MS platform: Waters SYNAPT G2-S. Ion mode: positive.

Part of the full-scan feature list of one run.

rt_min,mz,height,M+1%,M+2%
0.40,162.0685,4.8e3,-,-
0.40,209.1296,4.8e3,-,-
0.40,255.1494,4.6e3,-,-
0.40,273.6545,4.4e3,-,-
0.40,177.3865,4.3e3,-,-
0.40,273.6960,4.1e3,-,-
0.40,217.0952,4.1e3,-,-
0.40,219.0625,4.0e3,-,-
0.40,195.3813,3.9e3,-,-
0.40,214.0864,3.8e3,-,-
0.40,605.2665,3.8e3,-,-
0.40,497.2055,3.7e3,-,-
0.40,331.1636,3.7e3,-,-
0.40,265.0498,3.6e3,-,-
0.40,507.3509,3.6e3,-,-
0.40,103.0546,3.6e3,-,-
0.40,207.0766,3.5e3,-,-
0.40,240.8845,3.4e3,-,-
0.40,357.1787,3.4e3,-,-
0.40,293.1268,3.3e3,-,-
0.40,274.1396,3.3e3,-,-
0.40,195.5383,3.3e3,-,-
0.40,413.0800,3.1e3,-,-
0.40,287.1731,2.9e3,-,-
0.40,187.0480,2.9e3,-,-
0.40,397.1365,2.8e3,-,-
0.40,535.1969,2.7e3,-,-
0.40,179.0130,2.4e3,-,-
0.40,239.1029,2.2e3,-,-
0.40,509.3099,2.1e3,-,-
0.40,385.1739,2.1e3,-,-
0.41,312.0892,1.1e4,-,-
0.41,562.2572,1.0e4,-,-
0.41,363.1678,9.3e3,-,-
0.41,381.1414,7.9e3,-,-
0.41,465.0876,7.8e3,-,-
0.41,177.4347,6.4e3,-,-
0.41,273.5751,6.1e3,-,-
0.41,55.0547,5.7e3,-,-
0.41,367.1441,5.7e3,-,-
0.41,439.1988,5.4e3,-,-
0.41,471.1018,5.3e3,-,-
0.41,329.1479,5.3e3,-,-
0.41,177.4512,5.1e3,-,-
0.41,715.2543,4.6e3,-,-
0.41,617.2417,4.5e3,-,-
0.41,109.0652,4.4e3,-,-
0.41,271.1077,4.3e3,-,-
0.41,589.2902,4.3e3,-,-
0.41,251.0704,4.2e3,-,-
0.41,195.4587,4.2e3,-,-
0.41,273.4339,4.2e3,-,-
0.41,633.2664,4.1e3,-,-
0.41,349.1516,3.9e3,-,-
0.41,273.7674,3.9e3,-,-
0.41,733.3773,3.8e3,-,-
0.41,93.0703,3.5e3,-,-
0.41,267.0424,3.3e3,-,-
0.41,325.1152,3.1e3,-,-
0.41,307.1399,3.0e3,-,-
0.41,327.1705,2.8e3,-,-
0.41,225.1027,2.8e3,-,-
0.41,377.1842,2.1e3,-,-
0.43,273.7315,8.0e3,-,-
0.43,273.4403,8.0e3,-,-
0.43,177.4720,6.6e3,-,-
0.43,273.4014,6.5e3,-,-
0.43,523.2878,5.5e3,-,-
0.43,335.1648,5.3e3,-,-
0.43,273.4915,5.0e3,-,-
0.43,273.6471,4.9e3,-,-
0.43,195.2612,4.9e3,-,-
0.43,377.1637,4.9e3,-,-
0.43,177.3463,4.3e3,-,-
0.43,177.2082,4.3e3,-,-
0.43,177.3905,4.2e3,-,-
0.43,319.1942,4.2e3,-,-
0.43,177.3719,3.9e3,-,-
0.43,195.2735,3.8e3,-,-
0.43,411.1674,3.8e3,-,-
0.43,291.1304,3.8e3,-,-
0.43,177.4408,3.5e3,-,-
0.43,285.1596,3.4e3,-,-
0.43,338.1443,3.3e3,-,-
0.43,437.1930,2.5e3,-,-
0.45,273.1342,8.7e3,-,-
0.45,273.4781,5.2e3,-,-
0.45,273.7088,5.1e3,-,-
0.45,177.2457,4.7e3,-,-
0.45,177.3207,3.3e3,-,-
0.45,195.4478,3.2e3,-,-
0.45,284.2949,2.8e3,-,-
0.45,308.2950,2.5e3,-,-
0.45,644.2544,2.4e3,-,-
0.47,563.2643,1.0e5,35,52
0.47,375.0765,1.4e4,23,48
0.47,273.3327,5.3e3,-,-
0.47,371.1355,4.1e3,-,-
0.47,645.2520,3.4e3,-,-
0.47,258.0378,2.7e3,-,-
0.48,313.0971,5.3e4,15,48
0.48,259.0329,1.0e4,-,-
0.48,409.1158,5.9e3,-,-
0.52,386.8638,2.1e3,-,-
0.54,337.0971,4.5e3,-,-
0.54,445.1690,2.6e3,-,-
0.54,273.5801,2.5e3,-,-
0.55,380.0767,2.6e3,-,-
0.55,339.1980,1.9e3,-,-
0.55,348.8657,1.8e3,-,-
0.55,489.1787,1.6e3,-,-
0.55,310.3108,1.5e3,-,-
0.55,234.9617,1.5e3,-,-
0.57,284.9344,2.3e3,-,-
0.57,226.8957,1.5e3,-,-
0.59,451.1404,2.6e3,-,-
0.60,382.8641,1.9e3,-,-
0.60,401.1656,1.7e3,-,-
0.60,206.9174,1.6e3,-,-
0.62,139.0524,4.4e3,-,-
0.62,250.1187,2.1e3,-,-
0.62,212.9733,1.8e3,-,-
0.62,362.8729,1.8e3,-,-
0.62,274.8979,1.8e3,-,-
0.62,637.3043,1.6e3,-,-
0.62,383.0804,1.6e3,-,-
0.64,367.3355,1.9e3,-,-
0.64,332.8886,1.8e3,-,-
0.64,308.9106,1.7e3,-,-
0.64,694.6320,1.6e3,-,-
0.64,339.2201,1.5e3,-,-
0.67,312.3259,2.9e3,-,-
0.67,256.9054,1.8e3,-,-
0.67,400.8755,1.7e3,-,-
0.69,675.2603,2.8e3,-,-
0.69,257.1487,1.4e3,-,-
0.69,196.9210,1.4e3,-,-
0.71,240.8817,2.5e3,-,-
0.71,229.8936,1.6e3,-,-
0.71,491.3129,1.6e3,-,-
0.72,328.8926,3.2e3,-,-
0.72,659.2861,2.9e3,-,-
0.72,667.6054,1.7e3,-,-
0.72,193.1224,1.5e3,-,-
0.72,359.2419,1.5e3,-,-
0.72,247.9293,1.4e3,-,-
0.74,632.7958,1.9e3,-,-
0.74,378.8580,1.7e3,-,-
0.74,311.1884,1.5e3,-,-
0.74,370.3550,1.3e3,-,-
0.74,276.9540,1.3e3,-,-
0.76,316.8700,1.9e3,-,-
0.76,278.9086,1.6e3,-,-
0.76,568.7811,1.4e3,-,-
0.78,283.9084,1.5e3,-,-
0.79,351.8962,1.8e3,-,-
0.79,265.0233,1.3e3,-,-
0.79,514.8121,1.3e3,-,-
0.83,438.8672,2.3e3,-,-
0.83,553.3911,2.1e3,-,-
0.83,453.3692,1.6e3,-,-
0.83,135.0238,1.6e3,-,-
0.83,149.0030,1.5e3,-,-
0.83,336.9129,1.4e3,-,-
0.85,522.8377,1.7e3,-,-
0.85,279.1593,1.6e3,-,-
0.85,620.7659,1.4e3,-,-
0.85,692.6176,1.4e3,-,-
0.85,144.9959,1.3e3,-,-
0.86,226.8953,1.6e3,-,-
0.86,252.9088,1.6e3,-,-
0.86,286.8831,1.5e3,-,-
0.86,221.1628,1.4e3,-,-
0.86,265.2528,1.4e3,-,-
0.86,328.8871,1.3e3,-,-
0.88,307.1932,1.7e3,-,-
0.88,494.7827,1.6e3,-,-
0.88,298.9102,1.6e3,-,-
0.88,362.8711,1.5e3,-,-
0.88,560.8708,1.4e3,-,-
0.88,484.8212,1.4e3,-,-
0.88,150.9471,1.4e3,-,-
0.88,282.2043,1.3e3,-,-
0.88,233.9144,1.3e3,-,-
0.88,209.1163,1.1e3,-,-
0.90,485.3019,1.6e3,-,-
0.90,495.3074,1.6e3,-,-
0.90,130.0326,1.4e3,-,-
0.91,328.8975,2.6e3,-,-
0.91,280.9414,1.4e3,-,-
0.93,299.1611,2.1e3,-,-
0.93,327.2237,1.6e3,-,-
0.93,367.1106,1.5e3,-,-
0.93,192.1464,1.5e3,-,-
0.93,334.8476,1.4e3,-,-
0.93,481.2626,1.4e3,-,-
0.93,402.9016,1.4e3,-,-
0.93,231.9076,1.2e3,-,-
0.95,351.1311,1.5e3,-,-
0.95,430.8552,1.5e3,-,-
0.95,361.3267,1.3e3,-,-
0.98,500.8000,1.6e3,-,-
0.98,369.1402,1.5e3,-,-
0.98,300.9471,1.3e3,-,-
0.98,237.1464,1.3e3,-,-
1.00,234.9488,1.8e3,-,-
1.00,175.1313,1.3e3,-,-
1.02,171.0999,1.5e3,-,-
1.02,221.1533,1.4e3,-,-
1.02,118.9469,1.3e3,-,-
1.03,429.3763,2.0e3,-,-
1.03,438.8296,1.9e3,-,-
1.03,274.8967,1.7e3,-,-
1.03,172.1527,1.3e3,-,-
1.05,443.3030,1.6e3,-,-
1.05,195.0879,1.6e3,-,-
1.05,413.2297,1.5e3,-,-
1.05,366.2800,1.3e3,-,-
1.07,252.9505,1.9e3,-,-
1.07,516.8165,1.9e3,-,-
1.07,151.0007,1.5e3,-,-
1.07,626.7786,1.5e3,-,-
1.09,448.8321,2.5e3,-,-
1.09,430.8759,1.7e3,-,-
1.09,420.8266,1.5e3,-,-
1.09,416.3726,1.4e3,-,-
1.09,346.8714,1.2e3,-,-
1.10,224.9278,2.6e3,-,-
1.10,500.8373,2.5e3,-,-
1.10,425.1524,1.6e3,-,-
1.10,286.8841,1.5e3,-,-
1.10,432.8123,1.5e3,-,-
1.10,229.8937,1.4e3,-,-
1.10,149.0601,1.4e3,-,-
1.10,392.8796,1.4e3,-,-
1.14,454.8505,2.2e3,-,-
1.14,393.2964,1.6e3,-,-
1.14,302.8543,1.3e3,-,-
1.14,589.4782,1.3e3,-,-
1.16,286.8974,2.3e3,-,-
1.16,221.1625,1.4e3,-,-
1.16,490.3177,1.1e3,-,-
1.17,446.8290,1.8e3,-,-
1.17,359.2435,1.5e3,-,-
1.17,250.1785,1.4e3,-,-
1.17,178.1311,1.3e3,-,-
1.17,311.1254,1.2e3,-,-
1.19,284.9333,2.5e3,-,-
1.19,348.8558,2.2e3,-,-
1.19,265.0234,1.5e3,-,-
1.19,212.9465,1.5e3,-,-
1.19,620.7652,1.3e3,-,-
1.19,694.6327,1.2e3,-,-
1.21,449.3725,1.8e3,-,-
1.21,172.9431,1.7e3,-,-
1.21,247.9293,1.5e3,-,-
1.21,238.8850,1.5e3,-,-
1.21,378.8574,1.3e3,-,-
1.22,276.9541,1.8e3,-,-
1.22,278.9135,1.8e3,-,-
1.22,203.1069,1.6e3,-,-
1.22,470.3315,1.4e3,-,-
1.24,385.1754,1.7e3,-,-
1.24,411.3975,1.5e3,-,-
1.24,476.8386,1.2e3,-,-
1.26,444.8368,2.3e3,-,-
1.26,552.8147,1.9e3,-,-
1.26,258.8972,1.5e3,-,-
1.26,522.8348,1.5e3,-,-
1.26,173.0066,1.4e3,-,-
1.29,394.9178,1.7e3,-,-
1.29,432.8125,1.5e3,-,-
1.29,150.9703,1.4e3,-,-
1.29,149.0030,1.3e3,-,-
1.31,221.1159,1.3e3,-,-
1.31,685.4320,1.3e3,-,-
1.33,421.3369,1.4e3,-,-
1.33,337.1814,1.4e3,-,-
1.33,157.0840,1.2e3,-,-
1.34,206.9173,1.9e3,-,-
1.34,636.7733,1.6e3,-,-
1.34,368.8542,1.6e3,-,-
1.34,481.2602,1.5e3,-,-
1.34,130.0325,1.5e3,-,-
1.34,282.2037,1.4e3,-,-
1.34,199.9415,1.3e3,-,-
1.36,154.9959,1.8e3,-,-
1.36,299.1899,1.6e3,-,-
1.36,632.7967,1.6e3,-,-
1.36,351.1304,1.4e3,-,-
1.38,551.6311,1.7e3,-,-
1.38,233.9136,1.6e3,-,-
1.38,308.8707,1.6e3,-,-
1.38,641.5892,1.5e3,-,-
1.38,392.8793,1.5e3,-,-
1.38,308.9098,1.5e3,-,-
1.38,186.9683,1.4e3,-,-
1.38,234.8834,1.4e3,-,-
1.38,378.8417,1.4e3,-,-
1.38,236.1724,1.0e3,-,-
1.40,604.7911,2.1e3,-,-
1.40,339.2193,1.6e3,-,-
1.40,436.8722,1.2e3,-,-
1.40,411.3974,1.2e3,-,-
1.40,420.8274,1.1e3,-,-
1.41,348.8524,1.6e3,-,-
1.41,458.8550,1.4e3,-,-
1.41,270.9780,1.3e3,-,-
1.45,386.8625,2.2e3,-,-
1.45,274.9388,1.2e3,-,-
1.45,692.6167,1.2e3,-,-
1.47,558.8337,1.7e3,-,-
1.47,280.9084,1.6e3,-,-
1.47,459.2750,1.4e3,-,-
1.47,331.8459,1.2e3,-,-
1.48,286.8945,1.9e3,-,-
1.48,568.7839,1.9e3,-,-
1.48,257.1050,1.4e3,-,-
1.48,684.8091,1.4e3,-,-
1.48,231.2513,1.4e3,-,-
1.48,397.1713,1.3e3,-,-
1.48,574.7978,1.3e3,-,-
1.48,168.9579,1.2e3,-,-
1.50,328.8918,2.7e3,-,-
1.50,278.9142,2.0e3,-,-
1.50,506.8145,1.6e3,-,-
1.50,196.9204,1.3e3,-,-
1.50,345.8785,1.2e3,-,-
1.50,492.8449,1.2e3,-,-
1.52,539.3994,2.5e3,-,-
1.52,232.8900,2.0e3,-,-
1.52,274.8970,1.6e3,-,-
1.52,420.8595,1.5e3,-,-
1.52,336.9120,1.4e3,-,-
1.52,300.9468,1.3e3,-,-
1.53,294.8875,2.0e3,-,-
1.53,220.8748,1.6e3,-,-
1.53,413.2308,1.6e3,-,-
1.53,205.0683,1.5e3,-,-
1.53,570.8271,1.3e3,-,-
1.55,317.2448,1.4e3,-,-
1.55,150.9469,1.4e3,-,-
1.55,366.2799,1.4e3,-,-
1.55,626.7839,1.3e3,-,-
1.55,265.0228,1.3e3,-,-
1.57,443.3033,1.8e3,-,-
1.57,402.9019,1.5e3,-,-
1.57,100.9917,1.4e3,-,-
1.57,384.8556,1.2e3,-,-
1.57,213.1463,1.2e3,-,-
1.57,304.9990,1.2e3,-,-
1.60,388.9000,1.9e3,-,-
1.60,636.7729,1.6e3,-,-
1.60,359.2409,1.4e3,-,-
1.60,427.2433,1.3e3,-,-
1.60,286.8848,1.3e3,-,-
1.62,150.9691,2.6e3,-,-
1.62,620.7651,2.0e3,-,-
1.62,183.0971,1.3e3,-,-
1.62,378.8581,1.1e3,-,-
1.64,546.7984,1.9e3,-,-
1.64,173.0292,1.8e3,-,-
1.64,514.8183,1.6e3,-,-
1.64,415.1806,1.4e3,-,-
1.64,226.9356,1.0e3,-,-
1.65,234.9120,1.5e3,-,-
1.65,471.2902,1.4e3,-,-
1.65,408.8736,1.3e3,-,-
1.67,454.8419,1.9e3,-,-
1.67,88.9530,1.6e3,-,-
1.67,217.0691,1.3e3,-,-
1.67,193.1215,1.2e3,-,-
1.69,393.3015,2.4e3,-,-
1.69,234.8831,1.3e3,-,-
1.72,359.2440,1.6e3,-,-
1.72,298.9111,1.5e3,-,-
1.72,266.8870,1.5e3,-,-
1.72,327.2231,1.5e3,-,-
1.72,685.4340,1.3e3,-,-
1.76,420.8279,1.6e3,-,-
1.76,280.9410,1.5e3,-,-
1.76,200.2009,1.4e3,-,-
1.78,558.7988,2.3e3,-,-
1.78,328.8872,1.7e3,-,-
1.78,210.9362,1.6e3,-,-
1.78,240.8880,1.4e3,-,-
1.78,366.8884,1.3e3,-,-
1.78,369.1413,1.1e3,-,-
1.79,620.8002,1.9e3,-,-
1.79,500.7997,1.8e3,-,-
1.79,334.8487,1.4e3,-,-
1.79,292.9148,1.3e3,-,-
1.79,261.0210,1.2e3,-,-
1.79,339.2505,1.1e3,-,-
1.81,558.8312,1.7e3,-,-
1.81,308.9099,1.7e3,-,-
1.81,560.8695,1.6e3,-,-
1.81,252.9069,1.5e3,-,-
1.81,278.9170,1.4e3,-,-
1.81,150.9468,1.1e3,-,-
1.83,153.0341,1.3e3,-,-
1.84,495.3107,1.9e3,-,-
1.84,480.2976,1.4e3,-,-
1.86,270.9775,1.4e3,-,-
1.86,286.9153,1.3e3,-,-
1.86,374.3258,1.3e3,-,-
1.88,447.3485,1.1e3,-,-
